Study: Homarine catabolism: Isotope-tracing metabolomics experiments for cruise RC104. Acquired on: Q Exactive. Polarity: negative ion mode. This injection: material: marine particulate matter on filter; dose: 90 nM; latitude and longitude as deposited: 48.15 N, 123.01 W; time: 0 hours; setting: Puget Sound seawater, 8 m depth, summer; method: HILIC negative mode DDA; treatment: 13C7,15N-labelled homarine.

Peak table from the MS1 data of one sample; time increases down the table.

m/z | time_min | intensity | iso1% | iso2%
157.0510 | 1.94 | 5.6e4 | - | -
146.0712 | 1.94 | 4.7e4 | - | -
147.0836 | 1.94 | 3.6e4 | - | -
112.9843 | 1.94 | 2.8e4 | - | -
89.0131 | 1.94 | 2.2e4 | - | -
162.0775 | 1.94 | 1.8e4 | - | -
239.0920 | 1.94 | 1.8e4 | - | -
133.0395 | 1.94 | 1.6e4 | - | -
117.0545 | 1.94 | 1.5e4 | - | -
151.0754 | 1.94 | 1.3e4 | - | -
127.0500 | 1.94 | 1.3e4 | - | -
257.1028 | 1.94 | 1.3e4 | - | -
191.0932 | 1.94 | 1.2e4 | - | -
185.1175 | 1.97 | 2.5e4 | - | -
173.0449 | 1.97 | 1.9e4 | - | -
211.7862 | 1.97 | 1.4e4 | - | -
198.0844 | 1.97 | 1.2e4 | - | -
61.0167 | 1.99 | 7.2e4 | - | -
327.2286 | 1.99 | 7.0e4 | 24 | 19
145.0859 | 1.99 | 5.3e4 | - | -
172.1051 | 1.99 | 1.8e4 | - | -
107.9328 | 1.99 | 1.7e4 | - | -
227.0920 | 2.01 | 7.3e4 | - | -
211.9117 | 2.01 | 2.7e4 | - | -
121.0282 | 2.01 | 2.6e4 | - | -
565.4154 | 2.01 | 2.1e4 | - | -
181.0861 | 2.01 | 1.6e4 | - | -
648.3738 | 2.01 | 1.6e4 | - | -
241.1076 | 2.01 | 1.3e4 | - | -
167.0703 | 2.01 | 1.2e4 | - | -
105.9347 | 2.04 | 3.1e4 | - | -
190.9478 | 2.06 | 3.3e4 | - | -
337.3302 | 2.06 | 1.5e4 | - | -
130.0398 | 2.08 | 5.5e4 | - | -
212.0172 | 2.08 | 4.1e4 | - | -
163.0754 | 2.08 | 2.7e4 | - | -
535.2896 | 2.08 | 2.6e4 | - | -
146.0349 | 2.08 | 2.1e4 | - | -
125.0596 | 2.08 | 2.0e4 | - | -
95.0602 | 2.08 | 1.4e4 | - | -
125.0232 | 2.08 | 1.3e4 | - | -
147.0189 | 2.08 | 1.3e4 | - | -
161.0823 | 2.08 | 1.1e4 | - | -
193.0498 | 2.10 | 3.8e4 | - | -
354.2394 | 2.10 | 3.4e4 | - | -
61.0361 | 2.10 | 2.7e4 | - | -
467.3233 | 2.10 | 2.7e4 | - | -
628.4114 | 2.10 | 2.0e4 | - | -
255.0871 | 2.10 | 1.8e4 | - | -
243.0871 | 2.10 | 1.2e4 | - | -
117.0909 | 2.10 | 1.2e4 | - | -
179.0375 | 2.12 | 6.4e4 | 20 | -
451.3286 | 2.12 | 6.3e4 | 28 | -
209.0072 | 2.12 | 4.6e4 | - | -
129.0545 | 2.12 | 4.1e4 | - | -
188.9507 | 2.12 | 3.9e4 | - | -
513.3287 | 2.12 | 3.6e4 | - | -
626.4128 | 2.12 | 3.0e4 | - | -
171.1130 | 2.12 | 2.4e4 | - | -
107.0489 | 2.12 | 2.3e4 | - | -
422.2061 | 2.12 | 2.1e4 | - | -
180.0326 | 2.14 | 6.4e4 | - | -
564.4122 | 2.14 | 5.6e4 | - | -
123.9008 | 2.14 | 4.2e4 | - | -
375.1293 | 2.14 | 4.1e4 | - | -
137.0232 | 2.14 | 3.7e4 | - | -
241.1553 | 2.14 | 3.6e4 | - | -
217.0416 | 2.14 | 3.2e4 | - | -
155.1067 | 2.14 | 1.8e4 | - | -
211.0664 | 2.14 | 1.3e4 | - | -
294.1788 | 2.14 | 1.2e4 | - | -
149.0597 | 2.17 | 8.0e4 | - | -
627.4076 | 2.17 | 4.4e4 | - | -
228.1599 | 2.17 | 4.1e4 | - | -
178.9646 | 2.17 | 1.4e4 | - | -
155.0338 | 2.17 | 1.3e4 | - | -
193.1074 | 2.19 | 4.5e4 | - | -
173.0070 | 2.19 | 3.5e4 | - | -
105.0544 | 2.19 | 2.9e4 | - | -
61.0017 | 2.19 | 1.7e4 | - | -
211.0967 | 2.19 | 1.2e4 | - | -
338.2446 | 2.21 | 4.8e4 | - | -
515.3272 | 2.21 | 2.7e4 | - | -
181.0168 | 2.21 | 1.2e4 | - | -
172.0145 | 2.23 | 4.9e4 | - | -
305.1239 | 2.23 | 4.1e4 | - | -
360.2388 | 2.23 | 3.8e4 | - | -
61.1153 | 2.23 | 3.0e4 | - | -
107.0367 | 2.23 | 2.2e4 | - | -
212.8767 | 2.23 | 1.8e4 | - | -
163.0391 | 2.23 | 1.7e4 | - | -
265.1573 | 2.23 | 1.3e4 | - | -
153.0183 | 2.23 | 1.2e4 | - | -
61.0164 | 2.26 | 4.9e4 | - | -
163.0615 | 2.26 | 4.7e4 | - | -
401.2401 | 2.26 | 4.6e4 | - | -
92.0203 | 2.26 | 4.6e4 | - | -
275.1499 | 2.26 | 2.5e4 | - | -
273.0978 | 2.26 | 2.2e4 | - | -
63.9913 | 2.26 | 1.8e4 | - | -
